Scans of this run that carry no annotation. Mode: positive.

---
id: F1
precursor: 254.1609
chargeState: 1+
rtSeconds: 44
MZ: [89.060, 107.070, 149.071, 175.050, 192.077, 193.080, 193.097, 209.103, 210.106, 213.923]
abundance: [39, 21, 193, 34, 999, 126, 57, 641, 84, 52]

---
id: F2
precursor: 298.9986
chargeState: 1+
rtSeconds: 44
MZ: [238.031, 253.071, 255.995, 263.022, 264.009, 281.038, 281.978, 283.973, 295.018, 298.999]
abundance: [488, 65, 58, 999, 142, 236, 275, 72, 225, 957]

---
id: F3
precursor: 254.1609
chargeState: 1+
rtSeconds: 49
MZ: [89.060, 149.071, 175.050, 192.077, 193.080, 193.097, 209.103, 210.107, 213.922]
abundance: [20, 96, 28, 999, 122, 26, 676, 74, 44]

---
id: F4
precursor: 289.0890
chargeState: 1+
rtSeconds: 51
MZ: [114.093, 158.120, 187.059, 220.909, 237.910, 248.903, 265.903, 267.887, 285.896, 289.089]
abundance: [86, 226, 47, 29, 46, 28, 34, 102, 43, 999]

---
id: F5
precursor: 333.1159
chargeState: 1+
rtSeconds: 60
MZ: [140.070, 261.157, 333.115]
abundance: [138, 33, 999]

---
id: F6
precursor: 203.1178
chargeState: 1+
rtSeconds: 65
MZ: [83.050, 101.060, 111.046, 129.055, 139.982, 147.065, 159.092, 163.940, 187.087, 203.121]
abundance: [53, 143, 162, 143, 53, 53, 122, 60, 48, 999]

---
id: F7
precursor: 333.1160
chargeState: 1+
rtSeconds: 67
MZ: [140.070, 260.000, 274.872, 297.089, 333.115]
abundance: [164, 23, 27, 25, 999]

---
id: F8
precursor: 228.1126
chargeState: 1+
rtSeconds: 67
MZ: [84.960, 102.972, 184.932, 187.088, 188.081, 192.914, 208.958, 210.921, 213.067, 214.062]
abundance: [327, 51, 47, 70, 66, 211, 175, 221, 218, 999]

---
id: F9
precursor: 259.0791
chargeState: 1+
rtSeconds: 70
MZ: [84.961, 100.077, 155.070, 197.893, 214.062, 215.903, 226.897, 237.909, 253.883, 259.083]
abundance: [112, 35, 193, 32, 36, 45, 32, 239, 51, 999]

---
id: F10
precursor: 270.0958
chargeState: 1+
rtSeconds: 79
MZ: [84.961, 100.077, 108.070, 123.093, 192.914, 220.908, 247.052, 248.904, 266.915, 270.096]
abundance: [120, 44, 43, 674, 105, 46, 42, 83, 107, 999]

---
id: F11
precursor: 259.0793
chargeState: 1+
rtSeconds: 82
MZ: [84.961, 155.072, 197.892, 215.904, 217.961, 237.912, 243.114, 244.074, 253.883, 259.079]
abundance: [126, 241, 51, 58, 57, 222, 76, 68, 53, 999]

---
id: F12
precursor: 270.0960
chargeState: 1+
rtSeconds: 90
MZ: [84.961, 100.077, 123.092, 188.082, 192.914, 210.923, 214.062, 220.908, 248.902, 270.096]
abundance: [54, 33, 64, 57, 47, 18, 34, 17, 18, 999]

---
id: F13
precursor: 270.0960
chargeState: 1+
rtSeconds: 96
MZ: [84.960, 106.067, 108.070, 123.093, 149.073, 192.914, 193.100, 214.062, 248.904, 270.096]
abundance: [72, 38, 38, 999, 57, 42, 43, 53, 40, 563]

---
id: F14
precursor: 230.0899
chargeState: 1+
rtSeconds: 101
MZ: [84.960, 102.971, 110.072, 164.918, 176.153, 192.911, 208.958, 209.031, 210.924, 214.061]
abundance: [999, 160, 118, 141, 122, 842, 482, 123, 697, 241]

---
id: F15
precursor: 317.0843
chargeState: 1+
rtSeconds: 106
MZ: [81.070, 84.081, 102.092, 103.095, 115.039, 123.117, 124.120, 128.107, 245.063, 317.084]
abundance: [49, 37, 999, 107, 36, 211, 45, 41, 44, 204]

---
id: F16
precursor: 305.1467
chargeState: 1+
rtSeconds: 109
MZ: [84.961, 100.078, 139.074, 145.075, 155.072, 189.066, 253.883, 264.010, 269.230, 273.098]
abundance: [107, 120, 192, 999, 110, 388, 180, 104, 103, 115]

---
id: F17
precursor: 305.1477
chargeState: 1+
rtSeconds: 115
MZ: [76.945, 81.938, 84.961, 88.077, 208.061, 253.884, 259.080, 263.909, 264.011, 273.135]
abundance: [271, 226, 234, 253, 999, 387, 286, 333, 942, 345]

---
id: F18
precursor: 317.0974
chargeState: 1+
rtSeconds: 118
MZ: [102.092, 125.109, 230.034, 243.090, 256.147, 267.886, 273.173, 294.870, 299.111, 315.146]
abundance: [687, 358, 157, 104, 135, 133, 149, 149, 999, 105]

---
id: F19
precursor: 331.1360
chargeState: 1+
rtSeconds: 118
MZ: [141.104, 331.136]
abundance: [8, 999]

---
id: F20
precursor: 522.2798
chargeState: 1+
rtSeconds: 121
MZ: [214.058, 301.079, 301.127, 302.130]
abundance: [215, 31, 999, 143]

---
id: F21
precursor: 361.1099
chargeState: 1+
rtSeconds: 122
MZ: [86.097, 140.070, 187.060, 215.056, 259.083, 289.091, 290.095, 294.044, 346.076, 361.110]
abundance: [27, 46, 13, 16, 45, 78, 11, 27, 18, 999]

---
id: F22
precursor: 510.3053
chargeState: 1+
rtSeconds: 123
MZ: [244.120, 244.142, 245.145, 289.158]
abundance: [41, 999, 172, 150]

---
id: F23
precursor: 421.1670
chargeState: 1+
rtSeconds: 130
MZ: [83.050, 114.093, 116.108, 155.071, 171.068, 363.166, 375.167, 394.105, 404.924, 421.167]
abundance: [10, 12, 11, 29, 9, 13, 35, 16, 9, 999]

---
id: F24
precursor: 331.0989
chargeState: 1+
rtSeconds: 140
MZ: [96.082, 109.067, 124.077, 140.072, 149.062, 192.080, 259.078, 260.084, 299.110, 300.118]
abundance: [26, 27, 25, 26, 30, 25, 472, 36, 999, 124]

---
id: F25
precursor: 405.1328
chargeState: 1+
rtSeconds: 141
MZ: [123.093, 149.072, 163.030, 251.080, 255.056, 273.064, 317.096, 319.116, 333.121, 361.117]
abundance: [103, 100, 289, 999, 89, 268, 103, 715, 146, 695]

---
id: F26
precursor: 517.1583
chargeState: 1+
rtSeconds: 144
MZ: [229.038, 273.064, 301.059, 302.062, 303.063, 319.070, 320.073]
abundance: [25, 28, 999, 144, 21, 346, 52]

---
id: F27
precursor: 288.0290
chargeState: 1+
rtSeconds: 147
MZ: [145.074, 163.028, 173.997, 179.003, 181.062, 187.977, 188.013, 236.080, 276.029, 288.029]
abundance: [181, 97, 200, 104, 999, 98, 87, 100, 96, 655]

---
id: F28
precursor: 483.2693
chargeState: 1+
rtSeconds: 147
MZ: [83.086, 121.076, 123.092, 149.071, 167.081, 168.085, 193.097, 249.159, 250.163]
abundance: [203, 23, 23, 127, 999, 101, 27, 127, 22]

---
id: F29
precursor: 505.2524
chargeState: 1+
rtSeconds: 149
MZ: [145.075, 182.190, 239.089, 240.092, 289.152, 290.155, 291.030, 309.041]
abundance: [31, 36, 999, 121, 248, 45, 106, 294]

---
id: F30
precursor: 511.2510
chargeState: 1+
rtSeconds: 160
MZ: [510.257, 511.251]
abundance: [32, 999]

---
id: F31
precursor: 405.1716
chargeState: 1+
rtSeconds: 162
MZ: [89.061, 123.092, 124.097, 140.070, 149.071, 150.074, 155.072, 171.067, 359.173, 405.172]
abundance: [13, 57, 23, 17, 43, 24, 14, 13, 17, 999]

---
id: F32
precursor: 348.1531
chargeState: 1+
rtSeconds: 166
MZ: [147.050, 157.083, 175.045, 188.079, 189.083, 214.058, 232.069, 233.073, 331.125, 348.153]
abundance: [18, 23, 133, 220, 22, 28, 438, 51, 27, 999]

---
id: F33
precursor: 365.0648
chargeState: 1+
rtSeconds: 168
MZ: [84.960, 100.991, 119.002, 137.012, 145.017, 163.028, 181.038, 191.023, 209.033, 365.065]
abundance: [91, 61, 166, 79, 94, 999, 282, 960, 191, 331]

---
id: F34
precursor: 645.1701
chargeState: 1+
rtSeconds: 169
MZ: [119.002, 145.017, 163.028, 181.038, 191.023, 192.026, 209.033, 365.065, 366.068, 383.076]
abundance: [62, 60, 616, 161, 919, 52, 169, 999, 192, 179]

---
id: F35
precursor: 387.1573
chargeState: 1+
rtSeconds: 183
MZ: [89.060, 133.088, 155.070, 173.081, 219.076, 237.086, 387.159]
abundance: [9, 5, 16, 6, 12, 7, 999]

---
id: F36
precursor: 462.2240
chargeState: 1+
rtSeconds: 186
MZ: [123.092, 124.095, 149.071, 155.070, 166.100, 173.083, 192.076, 271.155, 297.135, 314.160]
abundance: [999, 77, 266, 47, 57, 39, 48, 130, 61, 84]

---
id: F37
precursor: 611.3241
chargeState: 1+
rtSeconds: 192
MZ: [565.320, 611.324]
abundance: [25, 999]

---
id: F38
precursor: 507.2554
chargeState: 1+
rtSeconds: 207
MZ: [123.092, 507.257]
abundance: [7, 999]

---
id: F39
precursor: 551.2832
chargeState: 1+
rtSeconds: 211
MZ: [550.281, 551.283]
abundance: [48, 999]

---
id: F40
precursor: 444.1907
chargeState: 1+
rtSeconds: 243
MZ: [142.073, 155.070, 164.068, 173.073, 206.078, 228.091, 229.091, 257.086, 258.089, 259.085]
abundance: [70, 229, 106, 77, 32, 999, 241, 138, 33, 24]

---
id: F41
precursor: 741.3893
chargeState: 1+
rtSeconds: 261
MZ: [89.060, 111.044, 133.086, 137.060, 155.070, 156.073, 173.081, 217.107, 261.133, 389.180]
abundance: [253, 175, 113, 78, 999, 94, 364, 249, 117, 85]

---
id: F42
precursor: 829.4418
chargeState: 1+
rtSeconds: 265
MZ: [89.060, 111.044, 133.086, 137.060, 155.070, 156.073, 173.081, 217.107, 261.133, 389.180]
abundance: [326, 177, 166, 83, 999, 90, 388, 280, 140, 96]

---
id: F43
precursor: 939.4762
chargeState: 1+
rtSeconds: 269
MZ: [111.045, 129.056, 155.072, 156.075, 173.081, 217.111, 939.476]
abundance: [6, 5, 37, 7, 22, 13, 999]

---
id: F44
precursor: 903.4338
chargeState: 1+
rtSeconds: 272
MZ: [111.044, 149.071, 155.070, 173.081, 193.097, 217.107, 259.107, 261.133, 365.170, 433.206]
abundance: [189, 153, 999, 274, 203, 343, 303, 102, 179, 197]

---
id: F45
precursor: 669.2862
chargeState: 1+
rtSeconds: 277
MZ: [111.044, 155.070, 156.073, 173.081, 217.107, 219.076, 220.080, 261.133, 389.180, 433.207]
abundance: [170, 999, 82, 350, 354, 501, 69, 110, 152, 85]

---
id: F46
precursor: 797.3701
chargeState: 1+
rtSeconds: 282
MZ: [111.044, 155.070, 156.076, 173.081, 193.100, 217.107, 231.113, 259.107, 303.134, 797.368]
abundance: [193, 999, 122, 304, 150, 276, 96, 469, 104, 203]

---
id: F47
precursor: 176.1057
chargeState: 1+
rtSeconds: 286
MZ: [82.053, 94.053, 95.061, 108.068, 120.056, 134.071, 135.079, 149.023, 161.082, 176.106]
abundance: [623, 132, 271, 134, 88, 415, 921, 579, 119, 999]

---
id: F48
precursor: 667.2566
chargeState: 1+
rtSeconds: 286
MZ: [103.076, 111.044, 155.070, 173.081, 217.107, 219.076, 261.133, 389.180, 435.176, 667.258]
abundance: [27, 37, 194, 92, 76, 93, 39, 44, 24, 999]

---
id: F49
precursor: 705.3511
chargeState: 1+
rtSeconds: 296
MZ: [84.045, 111.044, 155.070, 156.073, 173.081, 217.107, 389.180, 605.280, 649.306, 650.309]
abundance: [68, 130, 999, 81, 299, 370, 64, 123, 373, 144]

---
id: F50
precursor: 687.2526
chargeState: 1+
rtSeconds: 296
MZ: [83.050, 85.077, 111.044, 155.070, 173.081, 194.081, 217.107, 344.131, 605.279, 687.262]
abundance: [40, 94, 103, 544, 164, 36, 188, 37, 90, 999]

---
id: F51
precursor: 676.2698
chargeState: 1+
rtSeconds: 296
MZ: [83.050, 111.044, 155.070, 266.079, 271.026, 289.036, 352.116, 353.117, 377.089, 378.092]
abundance: [105, 146, 958, 179, 107, 143, 999, 277, 419, 91]

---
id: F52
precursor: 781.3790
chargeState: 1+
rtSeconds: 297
MZ: [83.050, 89.060, 111.044, 155.070, 156.073, 173.081, 217.107, 261.133, 389.180, 433.206]
abundance: [67, 85, 158, 999, 93, 355, 289, 78, 62, 61]

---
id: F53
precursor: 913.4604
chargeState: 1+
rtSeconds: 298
MZ: [83.050, 89.060, 111.044, 133.086, 155.070, 156.073, 173.081, 217.107, 261.133, 433.206]
abundance: [75, 157, 165, 75, 999, 84, 357, 293, 106, 74]

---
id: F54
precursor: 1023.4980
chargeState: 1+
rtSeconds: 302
MZ: [89.061, 155.072, 1023.497]
abundance: [5, 16, 999]

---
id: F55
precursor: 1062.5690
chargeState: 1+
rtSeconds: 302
MZ: [89.060, 111.044, 133.086, 137.060, 155.070, 156.073, 173.081, 217.107, 261.133, 433.207]
abundance: [203, 156, 111, 78, 999, 85, 384, 283, 140, 78]

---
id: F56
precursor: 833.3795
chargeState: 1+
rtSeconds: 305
MZ: [83.050, 111.044, 129.055, 155.070, 173.081, 217.107, 229.107, 389.180, 433.206, 833.378]
abundance: [97, 408, 164, 999, 411, 367, 135, 102, 112, 594]

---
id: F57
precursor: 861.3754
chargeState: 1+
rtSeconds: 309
MZ: [111.044, 149.071, 155.070, 173.081, 193.097, 217.107, 219.076, 259.107, 365.170, 433.207]
abundance: [225, 335, 999, 260, 299, 340, 424, 305, 292, 149]

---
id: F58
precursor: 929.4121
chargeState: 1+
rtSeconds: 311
MZ: [83.050, 111.044, 155.070, 156.073, 173.081, 217.107, 219.076, 261.133, 389.180, 433.206]
abundance: [62, 173, 999, 84, 310, 365, 395, 78, 61, 142]

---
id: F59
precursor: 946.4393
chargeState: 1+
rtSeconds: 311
MZ: [111.044, 155.070, 156.073, 173.081, 217.107, 219.076, 261.133, 433.206, 649.306, 929.411]
abundance: [173, 999, 85, 320, 395, 449, 90, 203, 95, 75]

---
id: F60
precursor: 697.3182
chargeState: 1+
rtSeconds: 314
MZ: [111.044, 129.055, 155.070, 156.074, 173.081, 217.107, 219.076, 247.108, 417.211, 433.207]
abundance: [310, 150, 999, 107, 648, 606, 539, 174, 213, 104]

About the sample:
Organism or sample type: Homo sapiens
Instrument: Q Exactive
Preparation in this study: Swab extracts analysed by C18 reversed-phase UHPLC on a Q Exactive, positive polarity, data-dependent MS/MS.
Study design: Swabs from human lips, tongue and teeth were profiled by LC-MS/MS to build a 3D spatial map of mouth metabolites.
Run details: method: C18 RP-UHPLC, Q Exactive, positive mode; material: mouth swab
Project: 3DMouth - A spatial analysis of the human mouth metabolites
